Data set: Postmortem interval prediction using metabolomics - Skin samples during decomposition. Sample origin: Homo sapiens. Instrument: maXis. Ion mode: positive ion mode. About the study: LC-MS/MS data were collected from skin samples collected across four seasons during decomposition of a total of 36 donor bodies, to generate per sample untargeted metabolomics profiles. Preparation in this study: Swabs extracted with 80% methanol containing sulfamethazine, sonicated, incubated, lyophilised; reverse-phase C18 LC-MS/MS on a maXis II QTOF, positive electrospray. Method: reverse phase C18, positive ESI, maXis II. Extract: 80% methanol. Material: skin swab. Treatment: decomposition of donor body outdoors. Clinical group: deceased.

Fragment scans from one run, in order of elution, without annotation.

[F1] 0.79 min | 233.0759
196.0027; 100 | 223.0361; 73 | 178.0614; 69 | 199.0883; 68 | 131.9681; 61 | 170.0694; 59
173.0789; 59 | 94.0745; 56 | 99.0717; 52 | 215.0921; 52 | 219.0354; 51 | 187.0089; 47
181.0889; 45 | 116.0356; 44 | 202.1630; 25

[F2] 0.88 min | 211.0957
149.0580; 100 | 105.0317; 82 | 195.1274; 35 | 106.0368; 16 | 105.0058; 16 | 149.0119; 11
150.0516; 11 | 202.0704; 4

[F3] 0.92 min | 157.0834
157.0855; 100 | 139.0783; 8 | 141.0707; 6

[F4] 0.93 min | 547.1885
337.1054; 100 | 338.1147; 38 | 338.0821; 33 | 233.0521; 17 | 364.0919; 14 | 233.0874; 12
417.0516; 12 | 315.1100; 11 | 267.8063; 9 | 339.1285; 9 | 234.0410; 8 | 378.1413; 8
401.2323; 8 | 469.9532; 7 | 337.6569; 6 | 257.2468; 5 | 298.8273; 5 | 487.6624; 5
496.1422; 5 | 337.8488; 3

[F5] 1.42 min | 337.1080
111.7953; 100 | 175.4545; 100 | 270.6848; 100 | 305.5854; 100

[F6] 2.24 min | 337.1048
337.1034; 100 | 275.1364; 10 | 265.9772; 9 | 319.1148; 8 | 261.0264; 8 | 311.1143; 4
116.0389; 3 | 290.9267; 3

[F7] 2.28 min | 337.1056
337.1057; 100 | 152.0651; 13 | 321.1210; 12 | 207.0482; 12 | 145.0838; 9 | 300.9397; 4
185.8178; 4 | 248.1324; 4 | 209.0866; 4 | 328.7308; 4 | 333.3917; 4

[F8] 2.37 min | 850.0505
808.0018; 100 | 850.0526; 63 | 655.9974; 31 | 536.3519; 22 | 543.8104; 22 | 258.9745; 20
266.9323; 20 | 319.9262; 20 | 339.9443; 20 | 299.9324; 19 | 226.0517; 19 | 320.9197; 19
449.9340; 18 | 494.9113; 18 | 324.9317; 17 | 808.9977; 17 | 563.9351; 16 | 347.9534; 15
808.9182; 15 | 675.9392; 15 | 561.1146; 13 | 810.0154; 13

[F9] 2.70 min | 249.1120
187.0665; 100 | 190.0636; 97 | 205.0836; 81 | 172.0612; 67 | 231.1666; 64 | 241.1062; 64
175.0856; 63 | 129.0701; 59 | 131.0846; 56 | 189.0845; 48 | 204.0571; 47 | 115.9383; 39
195.0132; 24

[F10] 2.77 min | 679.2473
365.1377; 100 | 337.1127; 79 | 338.1239; 29 | 366.1297; 29 | 365.0818; 28 | 597.9543; 25
243.0977; 20 | 323.1515; 18 | 237.1244; 17 | 243.0453; 17 | 252.9661; 14 | 393.0814; 11
319.1221; 11 | 365.9541; 11 | 211.0425; 10 | 379.1563; 9 | 679.2417; 9 | 369.2303; 8
338.0836; 7 | 367.1057; 5 | 357.9605; 5 | 401.0949; 5

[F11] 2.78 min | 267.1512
207.1395; 100 | 175.0014; 88 | 197.0037; 80 | 121.0646; 76 | 249.1065; 49 | 183.1022; 39
109.1443; 37

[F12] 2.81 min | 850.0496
808.0146; 100 | 807.9517; 46 | 850.0508; 39 | 675.9572; 37 | 676.0068; 25 | 807.9011; 22
429.1677; 21 | 272.9138; 20 | 300.9030; 18 | 325.1419; 18 | 299.8922; 18 | 237.0800; 17
458.1195; 17 | 541.4033; 17 | 676.9999; 17 | 808.4756; 17 | 248.9195; 16 | 451.8990; 16
429.9496; 16 | 664.3171; 15 | 235.1257; 15 | 327.9932; 15

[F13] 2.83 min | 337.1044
337.1051; 100 | 211.1443; 13 | 173.0985; 12 | 170.9943; 11 | 99.0843; 11 | 159.0089; 8
319.2343; 8 | 98.9758; 8 | 250.1256; 6 | 333.1831; 6 | 335.3257; 6 | 283.1573; 3
240.0863; 3 | 286.0106; 3 | 329.9343; 3 | 335.1402; 3

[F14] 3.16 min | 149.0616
105.0296; 100 | 118.6012; 14

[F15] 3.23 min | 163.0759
163.0783; 100 | 105.0239; 16

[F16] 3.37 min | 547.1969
337.1040; 100 | 233.0770; 28 | 338.1092; 17 | 339.1593; 5 | 234.0701; 4 | 338.0497; 4
335.1814; 4 | 479.0625; 4 | 177.0725; 3 | 493.2682; 3 | 127.1150; 3 | 295.0438; 3
329.1585; 3 | 453.2981; 3 | 385.1865; 3 | 164.0449; 3 | 219.1403; 3 | 177.1163; 3
349.1313; 2 | 169.0719; 2 | 255.0670; 2 | 157.0869; 2

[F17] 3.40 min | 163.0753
163.0783; 100 | 105.0381; 47 | 78.0405; 21

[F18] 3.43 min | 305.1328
305.1297; 100 | 245.0852; 29 | 119.0845; 24 | 283.1129; 21 | 121.0170; 18 | 163.1115; 18
289.1659; 15 | 126.0074; 14 | 109.0992; 13 | 269.2136; 12 | 161.0565; 12 | 239.9831; 11
283.0349; 10 | 289.3159; 6 | 281.0788; 4

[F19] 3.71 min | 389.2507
389.2525; 100 | 387.1460; 16 | 227.1264; 13 | 337.1089; 11 | 185.0747; 11 | 191.0637; 10
339.1132; 10 | 353.1968; 10 | 193.0607; 10 | 232.0852; 9 | 231.1189; 9 | 144.1185; 8
233.0889; 8 | 369.1292; 8 | 352.1360; 8 | 370.0797; 8 | 279.1008; 8 | 355.1285; 8
319.0938; 8 | 131.0817; 7 | 335.1910; 7 | 337.1727; 7

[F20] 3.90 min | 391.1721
391.1728; 100 | 373.2137; 32 | 231.1198; 26 | 203.1337; 25 | 245.1217; 20 | 389.2001; 15
217.1402; 13 | 195.0930; 12 | 189.1118; 12 | 175.1079; 11 | 365.1757; 10 | 139.0347; 9
223.1034; 9 | 201.0901; 9 | 195.1186; 8 | 357.1683; 8 | 253.0964; 8 | 234.0682; 8
232.1263; 8 | 132.0960; 8 | 355.1673; 8 | 281.1028; 7

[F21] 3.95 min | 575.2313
337.1035; 100 | 261.1081; 36 | 338.1082; 15 | 365.1360; 8 | 262.1111; 4 | 339.1395; 3
338.0608; 3 | 258.1360; 2 | 366.1409; 2 | 263.1204; 2 | 335.1853; 2 | 340.0694; 2
341.1970; 2 | 519.3127; 2 | 243.0222; 2 | 409.1510; 2 | 251.1254; 2 | 247.0932; 2
331.1073; 2 | 335.1269; 2 | 336.1873; 2 | 109.1025; 2

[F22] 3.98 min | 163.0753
163.0749; 100 | 105.0354; 45

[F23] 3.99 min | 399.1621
149.0605; 100 | 193.0863; 54 | 293.0983; 45 | 233.1111; 43 | 89.0586; 38 | 150.0637; 37
337.1404; 32 | 363.2078; 28 | 397.2711; 22 | 197.0045; 21 | 189.0412; 21 | 225.0660; 21
190.0761; 20 | 189.0830; 20 | 341.1441; 20 | 274.0085; 19 | 239.1104; 19 | 101.0202; 18
268.1468; 18 | 310.1703; 18 | 106.0400; 17 | 153.1158; 17

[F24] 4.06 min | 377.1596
258.1009; 100 | 313.0906; 54 | 105.0332; 53 | 295.0820; 40 | 160.9928; 36 | 215.0210; 28
191.0471; 25 | 179.0030; 18 | 259.1072; 16 | 197.0146; 12 | 163.0776; 12 | 202.1834; 12
161.9802; 11 | 295.0439; 11 | 255.0852; 10 | 151.0668; 9 | 260.0983; 9 | 149.0552; 9
196.9326; 9 | 314.1037; 9 | 171.0375; 8 | 227.2141; 8

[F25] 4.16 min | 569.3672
239.1263; 100 | 163.0755; 92 | 240.1334; 17 | 213.1445; 15 | 164.0823; 13 | 105.0356; 12
149.0545; 12 | 239.0704; 8 | 117.0864; 7 | 295.2288; 7 | 251.0975; 6 | 315.1250; 6
195.1415; 6 | 102.0705; 5 | 331.1571; 5 | 240.0791; 5 | 516.2563; 5 | 149.1327; 5
123.0817; 5 | 551.2300; 5 | 219.0171; 4 | 241.1340; 4

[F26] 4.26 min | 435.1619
435.1615; 100 | 235.1361; 6 | 377.1542; 5 | 236.1372; 3 | 226.0876; 2 | 296.1558; 2
317.1409; 2 | 295.1542; 1 | 181.1091; 1 | 175.1097; 1 | 417.1435; 1 | 183.1045; 1
433.1353; 1 | 433.2224; 1 | 115.0713; 1 | 433.2518; 1 | 224.0272; 1 | 227.1231; 1
151.0661; 1 | 245.1357; 1 | 316.0982; 1 | 181.0685; 1

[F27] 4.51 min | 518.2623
201.1288; 100 | 261.1076; 72 | 441.2166; 55 | 81.0695; 41 | 117.0570; 35 | 180.0945; 32
309.1576; 30 | 115.0730; 26 | 168.0864; 25 | 322.2038; 25 | 183.1176; 25 | 321.1683; 25
195.0919; 24 | 213.1128; 24 | 423.2630; 24 | 239.1468; 23 | 99.0390; 22 | 332.0185; 22
145.0909; 22 | 271.0901; 21 | 159.1203; 20 | 202.1260; 20

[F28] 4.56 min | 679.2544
337.1095; 100 | 365.1382; 97 | 366.1419; 36 | 338.1116; 29 | 383.1912; 12 | 352.2150; 11
597.9470; 11 | 177.1125; 9 | 403.1913; 9 | 159.0771; 9 | 369.2249; 9 | 159.1203; 8
338.0751; 8 | 243.1441; 8 | 151.1223; 8 | 211.0685; 8 | 431.7264; 8 | 430.1409; 8
178.0960; 8 | 182.9730; 8 | 625.3347; 8 | 107.0716; 7

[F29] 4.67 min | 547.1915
337.1059; 100 | 338.1122; 27 | 233.0781; 15 | 339.1170; 12 | 261.1043; 9 | 338.0788; 8
181.1134; 6 | 339.2006; 5 | 345.1169; 5 | 243.0432; 5 | 497.2500; 5 | 246.9198; 5
297.2424; 5 | 113.0518; 5 | 136.0806; 5 | 193.1236; 5 | 531.2994; 4 | 193.0071; 4
234.0510; 4 | 207.1015; 4 | 345.2037; 4 | 261.0700; 4

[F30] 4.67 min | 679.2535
365.1365; 100 | 337.1035; 68 | 366.1388; 35 | 335.1886; 12 | 338.1033; 11 | 225.1198; 6
164.0840; 6 | 149.0640; 5 | 97.0655; 5 | 339.2113; 5 | 515.2961; 5 | 81.0315; 5
209.1395; 5 | 458.2188; 5 | 366.0555; 5 | 263.1626; 4 | 367.1317; 4 | 376.2173; 4
441.2387; 4 | 209.1158; 4 | 289.1501; 4 | 598.9352; 4

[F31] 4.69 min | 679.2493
365.1357; 100 | 337.1025; 61 | 366.1367; 31 | 353.1016; 25 | 338.1113; 18 | 366.0995; 14
353.0388; 10 | 123.0768; 8 | 351.2079; 7 | 335.2046; 6 | 226.0213; 5 | 167.0829; 5
139.0753; 5 | 351.1397; 5 | 337.0294; 4 | 414.2476; 4 | 532.2987; 4 | 166.0962; 4
273.1647; 4 | 205.0947; 4 | 588.1760; 4 | 216.1211; 4

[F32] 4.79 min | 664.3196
287.1653; 100 | 527.2579; 69 | 227.1386; 64 | 664.3135; 46 | 337.1017; 44 | 348.1923; 42
169.1039; 41 | 185.1278; 40 | 181.0993; 35 | 527.2203; 35 | 351.2130; 35 | 661.2621; 33
365.1331; 32 | 331.0940; 30 | 467.2107; 29 | 209.1360; 29 | 95.0495; 26 | 649.4029; 26
528.2393; 25 | 588.2728; 25 | 97.1024; 25 | 349.1679; 23

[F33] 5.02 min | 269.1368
269.1360; 100 | 205.1943; 14 | 231.1982; 12 | 149.0598; 9 | 233.1554; 8 | 251.2102; 8
185.0918; 8 | 178.0836; 8 | 260.0432; 8 | 123.0236; 7 | 243.0342; 7 | 249.2089; 7
210.0709; 7 | 213.0648; 7 | 139.0004; 7 | 244.0696; 6 | 253.1779; 5 | 133.0898; 4

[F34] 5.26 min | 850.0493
808.0010; 100 | 850.0416; 37 | 809.0081; 15 | 807.8970; 13 | 563.9632; 12 | 676.0081; 11
411.9400; 10 | 675.9683; 9 | 299.9312; 9 | 320.9267; 8 | 695.9935; 8 | 431.9488; 7
786.3696; 7 | 441.9799; 6 | 501.2970; 6 | 263.1688; 6 | 635.9775; 6 | 810.0330; 5
99.0497; 5 | 194.0455; 5 | 372.2112; 5 | 655.9642; 5

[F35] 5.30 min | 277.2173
179.1432; 100 | 259.2052; 90 | 277.2213; 81 | 91.0519; 65 | 155.0911; 62 | 126.0687; 61
133.0642; 54 | 113.0980; 52 | 193.1183; 51 | 235.1893; 46 | 201.1323; 44 | 241.1895; 44
152.9489; 43 | 128.1147; 42 | 227.0567; 40 | 101.0900; 38 | 167.1323; 38 | 163.1091; 34
93.0710; 31 | 258.1771; 30 | 195.1364; 29 | 127.0746; 26

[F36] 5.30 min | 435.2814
417.2720; 100 | 207.1400; 99 | 433.2614; 84 | 121.0407; 77 | 245.1274; 60 | 183.1014; 54
325.1439; 53 | 90.0371; 50 | 155.0736; 49 | 197.1672; 47 | 431.0471; 44 | 217.1456; 42
314.1854; 42 | 353.1759; 42 | 383.1509; 41 | 271.1452; 40 | 173.1265; 39 | 323.0012; 39
375.2148; 39 | 337.1734; 38 | 167.0773; 37 | 371.2135; 36

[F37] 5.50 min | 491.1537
334.0975; 100 | 149.0592; 59 | 475.1057; 51 | 105.0322; 47 | 160.9933; 26 | 371.0892; 21
215.0208; 21 | 150.0589; 18 | 389.0815; 17 | 267.0462; 11 | 197.0112; 11 | 372.0906; 11
390.1004; 10 | 327.0577; 9 | 336.0924; 9 | 476.1026; 8 | 178.9877; 8 | 149.0144; 7
335.1120; 7 | 141.0937; 7 | 475.0480; 7 | 233.0608; 7

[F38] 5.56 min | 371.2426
371.2430; 100 | 149.0640; 24 | 189.1057; 19 | 127.1108; 14 | 129.0517; 13 | 126.0994; 12
133.0756; 9 | 190.1149; 9 | 163.0658; 9 | 111.0845; 9 | 354.2903; 9 | 149.0358; 8
161.0546; 8 | 263.0716; 8 | 173.0858; 8 | 209.1271; 7 | 153.0750; 7 | 171.1145; 7
121.1073; 6 | 125.0826; 6 | 133.0072; 6 | 268.2321; 6

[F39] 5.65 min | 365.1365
365.1317; 100 | 363.1768; 8 | 161.0048; 7 | 115.0808; 5 | 165.1291; 5 | 301.0426; 5
249.1434; 5 | 145.1063; 4 | 167.1330; 4 | 243.1110; 4 | 349.2191; 4 | 175.0311; 4
179.0162; 4 | 330.2333; 4 | 183.0442; 4 | 310.1311; 3 | 123.0128; 3 | 209.0368; 3
233.1567; 3 | 105.0379; 3 | 347.1771; 3 | 319.2180; 3

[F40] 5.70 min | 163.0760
163.0731; 100 | 105.0338; 49 | 106.0740; 12

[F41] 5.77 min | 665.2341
351.1188; 100 | 337.1036; 96 | 352.1234; 23 | 338.1085; 21 | 353.1198; 3 | 339.1119; 3
663.4327; 3 | 335.1226; 2 | 663.3646; 1 | 149.0605; 1

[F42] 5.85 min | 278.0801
224.1247; 100 | 181.1239; 70 | 221.1519; 53 | 173.1390; 48 | 163.0226; 46 | 259.1945; 44
267.0429; 44 | 125.1024; 42 | 193.1632; 39 | 250.2247; 38 | 149.0286; 36 | 241.1763; 34
95.0854; 33 | 163.1436; 33 | 105.0342; 32 | 181.0425; 32 | 241.0421; 32 | 261.2101; 32
135.1197; 32 | 167.0424; 32 | 191.1341; 32 | 250.1952; 29

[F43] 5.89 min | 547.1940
337.1054; 100 | 338.1089; 24 | 233.0853; 14 | 233.0629; 8 | 261.1142; 7 | 545.3646; 4
337.0464; 4 | 545.1850; 3 | 113.0998; 3 | 139.1011; 3 | 263.1161; 3 | 215.1252; 3
262.1128; 2 | 227.1218; 2 | 263.2410; 2 | 506.2859; 2 | 513.2970; 2 | 337.9922; 2
306.9091; 2 | 195.0956; 2 | 356.2254; 2 | 234.0778; 2

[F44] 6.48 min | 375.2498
375.2482; 100 | 163.0780; 12 | 149.0644; 4 | 195.1219; 3 | 89.0646; 2 | 337.2526; 2
353.1830; 2 | 133.0728; 2 | 119.0553; 2 | 337.3083; 2 | 138.1412; 2 | 255.0784; 2
311.1515; 2 | 195.1505; 2 | 356.2472; 2 | 235.2143; 2 | 301.2547; 2 | 249.0671; 2
281.2062; 2 | 325.2477; 2 | 207.1803; 1 | 303.0949; 1

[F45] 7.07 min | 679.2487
365.1333; 100 | 337.1076; 56 | 677.4756; 28 | 366.1379; 26 | 338.1066; 8 | 367.1397; 6
339.1192; 5 | 337.0393; 4 | 677.2314; 3 | 368.1358; 2 | 195.1489; 2 | 234.0435; 2
243.1059; 2 | 243.0783; 2 | 271.1916; 2 | 385.0522; 2 | 445.3400; 2 | 95.0889; 2
189.0917; 2 | 336.9935; 2 | 676.4614; 2 | 337.2754; 1

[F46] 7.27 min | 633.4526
633.4576; 100 | 631.4221; 21 | 441.2549; 4 | 307.2637; 4 | 303.2119; 3 | 392.2805; 3
345.2032; 3 | 178.1709; 3 | 331.2602; 3 | 631.4848; 3 | 149.0555; 3 | 413.3913; 2
133.0880; 2 | 261.0887; 2 | 353.2649; 2 | 403.2451; 2 | 338.1078; 2 | 615.4714; 2
335.2385; 2 | 337.0374; 2 | 365.1353; 2 | 149.1403; 2

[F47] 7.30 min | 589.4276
589.4204; 100 | 587.3009; 12 | 587.2272; 9 | 441.1871; 6 | 411.3645; 6 | 411.3290; 5
569.4653; 5 | 97.1046; 5 | 365.1373; 5 | 573.3985; 5 | 153.0645; 5 | 347.2866; 5
412.3628; 5 | 179.1452; 4 | 457.1490; 4 | 177.1115; 4 | 123.1189; 4 | 293.1005; 4
265.1876; 3 | 414.3505; 3 | 587.4096; 3 | 125.0980; 3

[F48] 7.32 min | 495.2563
479.3949; 100 | 495.2541; 95 | 441.2073; 59 | 145.0874; 21 | 177.0992; 18 | 480.4029; 18
283.1804; 16 | 133.0823; 15 | 385.1512; 15 | 317.1656; 12 | 475.3267; 12 | 493.2698; 12
442.2189; 11 | 269.1330; 11 | 493.3524; 11 | 475.2726; 10 | 493.2352; 10 | 385.1170; 9
492.3464; 9 | 441.1603; 9 | 365.1889; 9 | 149.0985; 8

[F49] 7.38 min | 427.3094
427.3050; 100 | 425.2490; 12 | 203.0783; 10 | 241.0336; 9 | 424.2559; 9 | 409.3482; 8
189.1666; 8 | 197.1574; 8 | 407.2446; 8 | 411.2112; 8 | 229.1521; 7 | 201.1617; 7
311.2784; 7 | 233.1702; 7 | 228.1886; 7 | 153.0786; 7 | 199.1196; 7 | 337.2083; 6
95.0903; 6 | 135.0756; 6 | 381.3227; 6 | 93.0623; 6

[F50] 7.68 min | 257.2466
95.0879; 100 | 220.2154; 93 | 103.0743; 88 | 89.0566; 86 | 103.0536; 76 | 164.0748; 55
240.1484; 33

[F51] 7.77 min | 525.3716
523.3636; 100 | 203.1448; 15 | 204.1855; 11 | 175.1447; 11 | 114.0571; 11 | 189.1641; 10
405.3083; 10 | 190.1190; 10 | 283.1774; 10 | 523.1919; 10 | 179.1051; 9 | 394.2314; 9
297.1901; 9 | 218.1663; 9 | 305.2057; 9 | 202.1653; 9 | 475.3532; 9 | 487.3475; 9
492.3758; 9 | 172.0779; 8 | 203.1788; 8 | 507.3414; 8

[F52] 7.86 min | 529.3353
381.1913; 100 | 269.0638; 52 | 251.0638; 45 | 245.0710; 30 | 486.3630; 26 | 509.3763; 26
226.0201; 24 | 510.4373; 22 | 223.0689; 20 | 227.1228; 19 | 381.8692; 19 | 245.1297; 18
245.0945; 18 | 195.0631; 17 | 264.2303; 17 | 196.0546; 16 | 391.3609; 16 | 171.0987; 16
485.3894; 15 | 425.2412; 14 | 455.2644; 14 | 287.0580; 14

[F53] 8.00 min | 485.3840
485.3825; 100 | 133.0794; 19 | 219.1836; 14 | 149.0620; 13 | 483.3627; 13 | 255.1803; 11
96.0409; 11 | 394.1868; 11 | 132.1077; 10 | 227.0939; 10 | 331.2609; 10 | 157.0770; 10
257.2234; 10 | 84.0849; 10 | 143.0659; 10 | 163.1090; 9 | 261.0833; 9 | 466.3903; 9
418.3902; 9 | 191.1007; 9 | 261.1071; 8 | 233.0768; 8

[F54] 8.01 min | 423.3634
423.3644; 100 | 180.9782; 69 | 269.2280; 55 | 257.1952; 35 | 180.9975; 34 | 95.0848; 32
421.3438; 29 | 405.3257; 28 | 367.1753; 27 | 405.3659; 27 | 229.1929; 26 | 219.2033; 25
349.1626; 24 | 240.1188; 23 | 228.1632; 22 | 199.1430; 21 | 235.1650; 20 | 181.9863; 20
270.2394; 20 | 165.1174; 19 | 230.1929; 19 | 255.1489; 19

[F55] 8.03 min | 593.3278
591.3813; 100 | 537.2624; 83 | 279.2240; 70 | 293.2023; 66 | 590.3572; 63 | 365.3441; 61
591.4694; 53 | 309.2070; 49 | 559.4954; 49 | 239.1794; 47 | 551.3820; 45 | 163.0759; 41
591.3380; 41 | 552.0740; 40 | 550.2288; 39 | 339.2671; 37 | 321.2490; 37 | 477.3676; 37
577.4795; 37 | 283.2319; 36 | 383.1924; 36 | 417.3726; 36

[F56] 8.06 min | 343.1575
163.0751; 100 | 341.2227; 19 | 97.1025; 17 | 288.0852; 16 | 164.0759; 14 | 341.3319; 13
111.1055; 12 | 189.1313; 11 | 273.1239; 11 | 105.0322; 9 | 341.2949; 9 | 163.0463; 9
255.2357; 9 | 209.8616; 5 | 214.9509; 5 | 99.0419; 4

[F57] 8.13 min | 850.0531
808.0082; 100 | 850.0440; 55 | 807.9213; 36 | 809.0299; 21 | 676.0084; 20 | 675.9083; 20
401.3327; 19 | 319.9347; 18 | 677.0028; 17 | 563.9739; 16 | 297.9286; 15 | 248.9271; 14
244.9277; 14 | 411.3644; 13 | 429.2836; 13 | 385.3556; 12 | 293.1351; 11 | 535.3761; 11
491.3232; 11 | 277.0936; 10 | 303.0074; 10 | 122.0929; 10

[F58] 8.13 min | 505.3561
463.3467; 100 | 481.3798; 73 | 135.1228; 51 | 464.3783; 51 | 465.3378; 47 | 465.3754; 47
127.0800; 47 | 251.1485; 45 | 348.2651; 38 | 293.0937; 37 | 467.2887; 35 | 485.3609; 31
487.3739; 31 | 465.2949; 30 | 463.2720; 29 | 111.0606; 28 | 451.3933; 27 | 503.3264; 26
447.8685; 26 | 467.3285; 26 | 133.0864; 25 | 261.1054; 24

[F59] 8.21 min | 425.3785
425.3842; 100 | 143.0699; 31 | 245.2329; 27 | 189.1690; 25 | 217.2037; 25 | 125.0596; 23
97.0690; 23 | 407.3632; 22 | 191.1826; 21 | 203.1725; 18 | 205.1985; 17 | 201.1557; 16
243.2102; 15 | 215.1721; 14 | 267.2660; 14 | 408.3961; 14 | 409.3658; 13 | 387.3947; 13
257.2444; 13 | 109.1037; 13 | 257.1701; 12 | 259.2481; 11

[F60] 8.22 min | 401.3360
401.3346; 100 | 399.3101; 55 | 201.1266; 30 | 175.1498; 20 | 134.0603; 19 | 245.1400; 19
363.3076; 19 | 213.1703; 18 | 187.9986; 18 | 219.1673; 16 | 399.3676; 16 | 382.3894; 16
278.2550; 13 | 285.2364; 13 | 367.2678; 12 | 383.2969; 12 | 229.1599; 10 | 369.3094; 10
299.2402; 9 | 249.2605; 8 | 351.8631; 6 | 397.0735; 6
